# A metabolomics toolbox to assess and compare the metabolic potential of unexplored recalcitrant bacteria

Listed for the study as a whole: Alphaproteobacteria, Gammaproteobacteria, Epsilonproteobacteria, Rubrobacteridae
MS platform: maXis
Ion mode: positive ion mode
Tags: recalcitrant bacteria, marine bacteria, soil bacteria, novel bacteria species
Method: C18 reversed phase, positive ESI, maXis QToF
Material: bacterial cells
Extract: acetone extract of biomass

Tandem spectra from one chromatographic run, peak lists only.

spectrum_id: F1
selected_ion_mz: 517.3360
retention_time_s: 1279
mzs: [311.2948, 312.2980, 517.3345]
intensities: [0.02, 0.01, 1.00]

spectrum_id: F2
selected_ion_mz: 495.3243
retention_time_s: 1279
mzs: [226.9522, 311.2947, 495.3216]
intensities: [0.01, 0.01, 1.00]

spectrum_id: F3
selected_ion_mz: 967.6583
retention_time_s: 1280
mzs: [683.3843, 965.6359, 967.6541]
intensities: [0.02, 0.06, 1.00]

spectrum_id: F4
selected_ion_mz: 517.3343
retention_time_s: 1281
mzs: [311.2955, 514.9883, 517.3350]
intensities: [0.02, 0.01, 1.00]

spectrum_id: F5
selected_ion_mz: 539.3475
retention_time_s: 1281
mzs: [311.2948, 312.2980, 539.3480]
intensities: [0.02, 0.01, 1.00]

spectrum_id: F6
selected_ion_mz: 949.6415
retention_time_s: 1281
mzs: [947.6312, 949.6432]
intensities: [0.03, 1.00]

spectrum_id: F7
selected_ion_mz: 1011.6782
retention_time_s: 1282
mzs: [1009.6628, 1011.6801]
intensities: [0.08, 1.00]

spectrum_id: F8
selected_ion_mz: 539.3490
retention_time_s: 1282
mzs: [265.9636, 311.2949, 312.2997, 539.3484]
intensities: [0.01, 0.02, 0.01, 1.00]

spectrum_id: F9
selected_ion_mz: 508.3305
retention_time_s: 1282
mzs: [507.3293, 508.3297]
intensities: [0.07, 1.00]

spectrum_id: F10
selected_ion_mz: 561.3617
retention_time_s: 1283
mzs: [311.2950, 561.3608]
intensities: [0.02, 1.00]

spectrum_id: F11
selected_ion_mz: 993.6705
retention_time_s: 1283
mzs: [993.6692]
intensities: [1.00]

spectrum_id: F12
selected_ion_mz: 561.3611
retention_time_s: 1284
mzs: [311.2953, 530.3438, 561.3611]
intensities: [0.02, 0.01, 1.00]

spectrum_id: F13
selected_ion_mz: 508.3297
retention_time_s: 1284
mzs: [467.3508, 508.3302]
intensities: [0.03, 1.00]

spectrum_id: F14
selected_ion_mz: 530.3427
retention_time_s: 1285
mzs: [529.3309, 529.6656, 530.0011, 530.3425]
intensities: [0.05, 0.02, 0.02, 1.00]

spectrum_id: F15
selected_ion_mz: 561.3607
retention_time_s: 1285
mzs: [311.2945, 530.3422, 530.8429, 561.3611]
intensities: [0.02, 0.01, 0.01, 1.00]

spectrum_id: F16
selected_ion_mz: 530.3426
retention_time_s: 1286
mzs: [529.3319, 529.6654, 530.3430]
intensities: [0.02, 0.02, 1.00]

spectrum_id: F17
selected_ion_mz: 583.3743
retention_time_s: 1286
mzs: [311.2939, 583.3746]
intensities: [0.03, 1.00]

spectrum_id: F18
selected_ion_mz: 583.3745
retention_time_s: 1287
mzs: [311.2956, 312.2989, 552.3568, 583.3745]
intensities: [0.02, 0.01, 0.02, 1.00]

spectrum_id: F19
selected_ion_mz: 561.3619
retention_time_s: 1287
mzs: [311.2948, 530.3461, 561.3615]
intensities: [0.01, 0.01, 1.00]

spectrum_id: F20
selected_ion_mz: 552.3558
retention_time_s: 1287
mzs: [551.3553, 551.7061, 552.3563]
intensities: [0.10, 0.04, 1.00]

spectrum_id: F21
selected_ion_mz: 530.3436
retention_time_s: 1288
mzs: [529.3301, 529.6651, 530.3435]
intensities: [0.05, 0.03, 1.00]

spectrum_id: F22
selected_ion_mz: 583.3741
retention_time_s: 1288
mzs: [311.2956, 552.3585, 583.3745]
intensities: [0.03, 0.02, 1.00]

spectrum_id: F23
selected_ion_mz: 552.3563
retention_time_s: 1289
mzs: [551.3607, 551.7059, 552.3571]
intensities: [0.07, 0.04, 1.00]

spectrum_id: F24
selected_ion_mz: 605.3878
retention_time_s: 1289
mzs: [265.9633, 605.3877]
intensities: [0.03, 1.00]

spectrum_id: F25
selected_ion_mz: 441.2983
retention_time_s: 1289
mzs: [315.1574, 441.2984]
intensities: [0.17, 1.00]

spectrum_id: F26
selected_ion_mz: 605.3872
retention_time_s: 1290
mzs: [265.9637, 311.2951, 574.3698, 605.3873]
intensities: [0.03, 0.02, 0.02, 1.00]

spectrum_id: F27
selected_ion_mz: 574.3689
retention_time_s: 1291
mzs: [574.3687]
intensities: [1.00]

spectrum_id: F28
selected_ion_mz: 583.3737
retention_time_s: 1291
mzs: [311.2951, 552.3594, 583.3740]
intensities: [0.03, 0.02, 1.00]

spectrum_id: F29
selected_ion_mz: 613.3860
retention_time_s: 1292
mzs: [613.3865, 613.8770]
intensities: [1.00, 0.04]

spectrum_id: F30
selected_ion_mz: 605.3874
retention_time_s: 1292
mzs: [265.9622, 311.2962, 574.3669, 605.3868]
intensities: [0.02, 0.02, 0.03, 1.00]

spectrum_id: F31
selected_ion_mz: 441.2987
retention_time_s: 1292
mzs: [315.1574, 441.2978]
intensities: [0.16, 1.00]

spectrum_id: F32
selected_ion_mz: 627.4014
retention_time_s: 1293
mzs: [311.2918, 596.3830, 627.4003]
intensities: [0.03, 0.04, 1.00]

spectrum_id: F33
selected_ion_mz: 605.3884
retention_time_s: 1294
mzs: [226.9514, 265.9626, 605.3878]
intensities: [0.03, 0.05, 1.00]

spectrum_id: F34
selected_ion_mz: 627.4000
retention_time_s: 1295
mzs: [596.3805, 627.3997]
intensities: [0.04, 1.00]

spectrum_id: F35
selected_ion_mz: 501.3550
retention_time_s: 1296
mzs: [90.9769, 158.9641, 226.9521, 501.3552]
intensities: [0.09, 0.09, 0.15, 1.00]

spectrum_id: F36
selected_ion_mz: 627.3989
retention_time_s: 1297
mzs: [626.3887, 626.8863, 627.4004, 627.4576]
intensities: [0.05, 0.04, 1.00, 0.19]

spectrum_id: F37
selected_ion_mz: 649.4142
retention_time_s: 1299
mzs: [618.3931, 649.4133]
intensities: [0.04, 1.00]

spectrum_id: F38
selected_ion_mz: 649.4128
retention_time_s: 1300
mzs: [618.3987, 649.4146]
intensities: [0.05, 1.00]

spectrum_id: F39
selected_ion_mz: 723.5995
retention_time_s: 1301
mzs: [70.0652, 115.0865, 406.3529, 721.6335, 723.6006]
intensities: [0.08, 0.06, 0.05, 0.06, 1.00]

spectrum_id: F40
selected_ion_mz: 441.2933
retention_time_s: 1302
mzs: [315.1569, 439.3529, 441.2982]
intensities: [0.11, 0.03, 1.00]

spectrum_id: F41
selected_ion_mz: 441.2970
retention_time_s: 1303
mzs: [315.1567, 441.2983]
intensities: [0.13, 1.00]

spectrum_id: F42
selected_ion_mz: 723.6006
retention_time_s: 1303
mzs: [70.0654, 115.0868, 427.3292, 721.6371, 723.6007]
intensities: [0.04, 0.05, 0.03, 0.05, 1.00]

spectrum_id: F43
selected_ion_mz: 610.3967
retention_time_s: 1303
mzs: [227.2007, 610.3973]
intensities: [0.06, 1.00]

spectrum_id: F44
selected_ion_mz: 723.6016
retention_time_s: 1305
mzs: [70.0649, 115.0865, 406.3502, 427.3286, 720.9638, 721.6360, 723.6004]
intensities: [0.04, 0.03, 0.02, 0.03, 0.02, 0.05, 1.00]

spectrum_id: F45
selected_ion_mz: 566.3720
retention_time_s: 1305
mzs: [90.9761, 226.9520, 227.2013, 566.3716]
intensities: [0.04, 0.12, 0.03, 1.00]

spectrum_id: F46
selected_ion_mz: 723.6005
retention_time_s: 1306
mzs: [70.0652, 115.0863, 427.3283, 721.6354, 723.6011]
intensities: [0.04, 0.03, 0.03, 0.03, 1.00]

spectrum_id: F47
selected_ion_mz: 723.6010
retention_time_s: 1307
mzs: [70.0655, 115.0865, 427.3291, 693.4388, 721.6349, 723.6008]
intensities: [0.04, 0.04, 0.04, 0.01, 0.04, 1.00]

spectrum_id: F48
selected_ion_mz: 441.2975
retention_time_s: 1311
mzs: [315.1575, 441.2982]
intensities: [0.05, 1.00]

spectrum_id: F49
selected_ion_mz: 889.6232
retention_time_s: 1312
mzs: [889.6227]
intensities: [1.00]

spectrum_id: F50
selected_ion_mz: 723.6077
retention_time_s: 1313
mzs: [70.0649, 115.0862, 406.3508, 427.3299, 721.5128, 721.6382, 723.6018]
intensities: [0.03, 0.02, 0.02, 0.03, 0.02, 0.04, 1.00]

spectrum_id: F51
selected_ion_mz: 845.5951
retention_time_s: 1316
mzs: [844.5806, 845.0840, 845.5952]
intensities: [0.06, 0.06, 1.00]

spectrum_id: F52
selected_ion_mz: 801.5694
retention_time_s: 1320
mzs: [70.0658, 96.0814, 737.5786, 745.6450, 746.6490, 801.5698]
intensities: [0.05, 0.07, 0.06, 0.17, 0.07, 1.00]

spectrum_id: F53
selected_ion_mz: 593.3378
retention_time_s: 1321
mzs: [457.3636, 458.3675, 459.3719]
intensities: [1.00, 0.34, 0.05]

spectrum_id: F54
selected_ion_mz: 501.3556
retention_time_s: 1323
mzs: [90.9769, 158.9640, 226.9520, 501.3559]
intensities: [0.05, 0.07, 0.15, 1.00]

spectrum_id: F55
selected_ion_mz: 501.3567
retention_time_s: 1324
mzs: [90.9766, 158.9648, 226.9526, 499.3391, 501.3566]
intensities: [0.11, 0.13, 0.29, 0.05, 1.00]

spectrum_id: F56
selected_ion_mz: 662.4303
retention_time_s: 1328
mzs: [659.9339, 662.4291]
intensities: [0.05, 1.00]

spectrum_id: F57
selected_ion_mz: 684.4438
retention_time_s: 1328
mzs: [682.6160, 684.4431]
intensities: [0.06, 1.00]

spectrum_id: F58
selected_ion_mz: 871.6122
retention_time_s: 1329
mzs: [737.5775, 738.5798, 869.0836, 869.5837, 870.0884, 871.6123]
intensities: [0.11, 0.05, 0.33, 0.18, 0.09, 1.00]

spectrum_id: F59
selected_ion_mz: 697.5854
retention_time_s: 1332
mzs: [70.0653, 115.0878, 662.4286, 695.6193, 697.5857]
intensities: [0.09, 0.06, 0.11, 0.08, 1.00]

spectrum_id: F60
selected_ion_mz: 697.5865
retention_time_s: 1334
mzs: [70.0650, 115.0869, 380.3377, 401.3130, 629.4172, 695.6227, 697.5854]
intensities: [0.07, 0.05, 0.03, 0.06, 0.04, 0.04, 1.00]

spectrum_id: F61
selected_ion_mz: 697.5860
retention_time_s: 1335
mzs: [115.0872, 401.3160, 629.4145, 695.6180, 697.5861]
intensities: [0.03, 0.04, 0.07, 0.03, 1.00]

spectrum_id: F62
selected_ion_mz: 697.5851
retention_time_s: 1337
mzs: [70.0652, 115.0860, 401.3141, 629.4155, 695.6190, 697.5853]
intensities: [0.04, 0.03, 0.05, 0.03, 0.04, 1.00]

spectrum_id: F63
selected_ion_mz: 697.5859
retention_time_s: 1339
mzs: [70.0652, 115.0874, 401.3143, 695.5076, 695.6193, 697.5853]
intensities: [0.02, 0.02, 0.05, 0.03, 0.02, 1.00]

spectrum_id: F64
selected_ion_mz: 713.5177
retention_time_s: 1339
mzs: [137.0688, 601.5178, 713.5169]
intensities: [0.15, 0.06, 1.00]

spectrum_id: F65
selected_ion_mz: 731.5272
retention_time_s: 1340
mzs: [729.4893, 729.6111, 731.5276]
intensities: [0.08, 0.08, 1.00]

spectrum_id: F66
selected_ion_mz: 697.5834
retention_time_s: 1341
mzs: [70.0651, 115.0863, 401.3130, 695.5068, 695.6180, 697.5847]
intensities: [0.02, 0.01, 0.04, 0.02, 0.01, 1.00]

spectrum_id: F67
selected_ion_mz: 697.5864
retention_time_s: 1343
mzs: [70.0648, 115.0872, 401.3150, 695.6229, 697.5856]
intensities: [0.02, 0.01, 0.05, 0.01, 1.00]

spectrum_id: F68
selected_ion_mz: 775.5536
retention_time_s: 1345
mzs: [70.0655, 96.0813, 719.6274, 773.5538, 775.5544]
intensities: [0.03, 0.05, 0.07, 0.08, 1.00]

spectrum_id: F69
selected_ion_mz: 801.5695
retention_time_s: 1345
mzs: [737.5789, 745.6438, 801.5695]
intensities: [0.06, 0.09, 1.00]

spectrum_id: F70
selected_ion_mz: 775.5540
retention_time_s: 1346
mzs: [70.0651, 96.0802, 719.6306, 773.5541, 775.5550]
intensities: [0.02, 0.02, 0.04, 0.07, 1.00]

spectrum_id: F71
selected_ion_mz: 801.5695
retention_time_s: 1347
mzs: [96.0813, 737.5800, 745.6461, 746.6486, 801.5706]
intensities: [0.04, 0.05, 0.08, 0.04, 1.00]

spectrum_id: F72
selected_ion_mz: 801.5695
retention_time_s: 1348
mzs: [70.0654, 96.0809, 737.5768, 745.6436, 801.5697]
intensities: [0.06, 0.05, 0.07, 0.12, 1.00]

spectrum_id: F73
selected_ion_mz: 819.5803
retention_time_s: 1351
mzs: [70.0652, 759.6624, 760.6643, 817.5814, 817.7059, 819.5807]
intensities: [0.04, 0.06, 0.05, 0.03, 0.03, 1.00]

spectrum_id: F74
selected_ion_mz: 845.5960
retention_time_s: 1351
mzs: [233.0759, 643.4343, 845.5955]
intensities: [0.03, 0.05, 1.00]

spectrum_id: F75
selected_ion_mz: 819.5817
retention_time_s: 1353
mzs: [70.0652, 759.6617, 760.6611, 761.6770, 817.7039, 819.5807]
intensities: [0.04, 0.07, 0.06, 0.04, 0.04, 1.00]

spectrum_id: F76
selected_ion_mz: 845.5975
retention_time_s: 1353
mzs: [233.0771, 643.4322, 845.5972]
intensities: [0.05, 0.07, 1.00]

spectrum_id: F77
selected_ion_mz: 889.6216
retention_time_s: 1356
mzs: [889.6228]
intensities: [1.00]

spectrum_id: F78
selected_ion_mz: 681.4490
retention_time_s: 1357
mzs: [70.0652, 115.0866, 678.9943, 679.4692, 681.4497]
intensities: [0.13, 0.06, 0.06, 0.12, 1.00]

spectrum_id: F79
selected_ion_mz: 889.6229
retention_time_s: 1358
mzs: [889.6237]
intensities: [1.00]

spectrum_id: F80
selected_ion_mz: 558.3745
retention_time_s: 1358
mzs: [558.3737]
intensities: [1.00]

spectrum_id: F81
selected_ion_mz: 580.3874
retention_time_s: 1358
mzs: [242.9254, 580.3878]
intensities: [0.03, 1.00]

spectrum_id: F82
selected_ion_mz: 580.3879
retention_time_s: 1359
mzs: [242.9277, 580.3880]
intensities: [0.03, 1.00]

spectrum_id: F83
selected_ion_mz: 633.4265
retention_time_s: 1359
mzs: [90.9767, 226.9521, 362.9266, 430.9134, 602.3997, 633.4266]
intensities: [0.13, 0.32, 0.07, 0.03, 0.04, 1.00]

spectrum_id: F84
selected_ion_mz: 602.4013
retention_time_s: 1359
mzs: [226.9518, 265.9630, 600.5309, 602.4003]
intensities: [0.04, 0.07, 0.04, 1.00]

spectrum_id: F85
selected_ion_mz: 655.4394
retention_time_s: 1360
mzs: [624.4131, 655.4382]
intensities: [0.03, 1.00]

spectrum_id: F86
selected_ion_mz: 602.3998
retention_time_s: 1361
mzs: [600.5303, 602.4011]
intensities: [0.06, 1.00]

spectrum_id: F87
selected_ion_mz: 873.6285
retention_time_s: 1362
mzs: [737.5812, 738.5817, 873.6287]
intensities: [0.05, 0.03, 1.00]

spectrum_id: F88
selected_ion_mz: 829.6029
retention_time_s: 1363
mzs: [763.5938, 764.5977, 829.6008]
intensities: [0.10, 0.05, 1.00]

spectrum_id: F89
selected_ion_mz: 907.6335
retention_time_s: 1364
mzs: [907.6329]
intensities: [1.00]

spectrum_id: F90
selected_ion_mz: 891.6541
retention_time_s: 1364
mzs: [889.6308, 891.6550]
intensities: [0.09, 1.00]

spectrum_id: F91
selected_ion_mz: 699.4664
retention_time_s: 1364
mzs: [90.9762, 226.9517, 697.5850, 699.4662]
intensities: [0.05, 0.11, 0.40, 1.00]

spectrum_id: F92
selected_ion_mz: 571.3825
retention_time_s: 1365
mzs: [571.3818]
intensities: [1.00]

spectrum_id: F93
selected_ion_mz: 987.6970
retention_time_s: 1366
mzs: [987.6956]
intensities: [1.00]

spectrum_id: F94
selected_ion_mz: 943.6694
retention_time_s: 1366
mzs: [226.9521, 401.9371, 943.6703]
intensities: [0.03, 0.02, 1.00]

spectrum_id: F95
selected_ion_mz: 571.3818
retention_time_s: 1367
mzs: [571.3824]
intensities: [1.00]

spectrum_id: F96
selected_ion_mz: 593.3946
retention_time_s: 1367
mzs: [562.3773, 591.4753, 593.3959]
intensities: [0.02, 0.03, 1.00]

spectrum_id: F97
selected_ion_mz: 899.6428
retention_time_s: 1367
mzs: [763.5938, 899.6431]
intensities: [0.04, 1.00]

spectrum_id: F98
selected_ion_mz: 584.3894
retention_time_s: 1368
mzs: [226.9499, 584.3903]
intensities: [0.01, 1.00]

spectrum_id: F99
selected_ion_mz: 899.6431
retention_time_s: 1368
mzs: [763.5951, 764.5952, 899.6428]
intensities: [0.03, 0.02, 1.00]

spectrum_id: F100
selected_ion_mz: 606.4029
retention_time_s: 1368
mzs: [90.9764, 129.9879, 226.9520, 265.9628, 540.3577, 571.3821, 606.4036]
intensities: [0.01, 0.02, 0.03, 0.07, 0.02, 0.02, 1.00]

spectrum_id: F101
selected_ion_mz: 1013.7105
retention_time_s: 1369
mzs: [129.9880, 226.9523, 1013.7105]
intensities: [0.02, 0.02, 1.00]

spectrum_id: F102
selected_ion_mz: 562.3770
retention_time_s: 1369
mzs: [561.3976, 562.3769]
intensities: [0.06, 1.00]

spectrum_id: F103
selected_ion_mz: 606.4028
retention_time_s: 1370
mzs: [90.9768, 129.9876, 226.9523, 265.9627, 606.4021]
intensities: [0.01, 0.01, 0.02, 0.05, 1.00]

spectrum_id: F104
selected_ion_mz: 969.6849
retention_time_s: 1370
mzs: [226.9510, 969.6848]
intensities: [0.01, 1.00]

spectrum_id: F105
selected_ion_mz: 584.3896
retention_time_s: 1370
mzs: [242.9263, 584.3894]
intensities: [0.01, 1.00]

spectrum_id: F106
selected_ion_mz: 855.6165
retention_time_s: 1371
mzs: [226.9513, 855.6163]
intensities: [0.02, 1.00]

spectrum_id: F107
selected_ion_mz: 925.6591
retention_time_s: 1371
mzs: [226.9515, 925.6564]
intensities: [0.01, 1.00]

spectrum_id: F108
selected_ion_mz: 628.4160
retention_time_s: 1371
mzs: [227.2010, 307.2639, 628.4155]
intensities: [0.01, 0.01, 1.00]

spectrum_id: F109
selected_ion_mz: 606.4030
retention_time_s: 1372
mzs: [90.9769, 129.9877, 226.9522, 265.9623, 606.4020]
intensities: [0.02, 0.01, 0.03, 0.06, 1.00]

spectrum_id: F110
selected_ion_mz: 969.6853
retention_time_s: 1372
mzs: [967.6306, 969.6839]
intensities: [0.02, 1.00]

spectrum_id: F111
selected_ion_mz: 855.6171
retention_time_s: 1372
mzs: [226.9512, 855.6152]
intensities: [0.05, 1.00]

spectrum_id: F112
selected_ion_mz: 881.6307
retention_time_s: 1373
mzs: [226.9509, 881.6311]
intensities: [0.01, 1.00]

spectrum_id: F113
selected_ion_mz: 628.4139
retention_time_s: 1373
mzs: [227.2007, 628.4146]
intensities: [0.01, 1.00]

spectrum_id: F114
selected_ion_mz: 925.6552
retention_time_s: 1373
mzs: [925.6577]
intensities: [1.00]

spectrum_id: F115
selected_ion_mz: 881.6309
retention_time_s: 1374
mzs: [226.9512, 881.6311]
intensities: [0.01, 1.00]

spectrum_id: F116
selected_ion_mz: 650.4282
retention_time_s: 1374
mzs: [227.2000, 650.4282]
intensities: [0.02, 1.00]

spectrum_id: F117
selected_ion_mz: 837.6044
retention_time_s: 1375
mzs: [90.9764, 226.9510, 362.9268, 430.9138, 837.6047]
intensities: [0.05, 0.06, 0.04, 0.03, 1.00]

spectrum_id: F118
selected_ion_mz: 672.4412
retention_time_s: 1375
mzs: [90.9770, 129.9875, 226.9513, 227.1999, 265.9622, 401.9366, 672.4402]
intensities: [0.02, 0.02, 0.05, 0.01, 0.06, 0.01, 1.00]
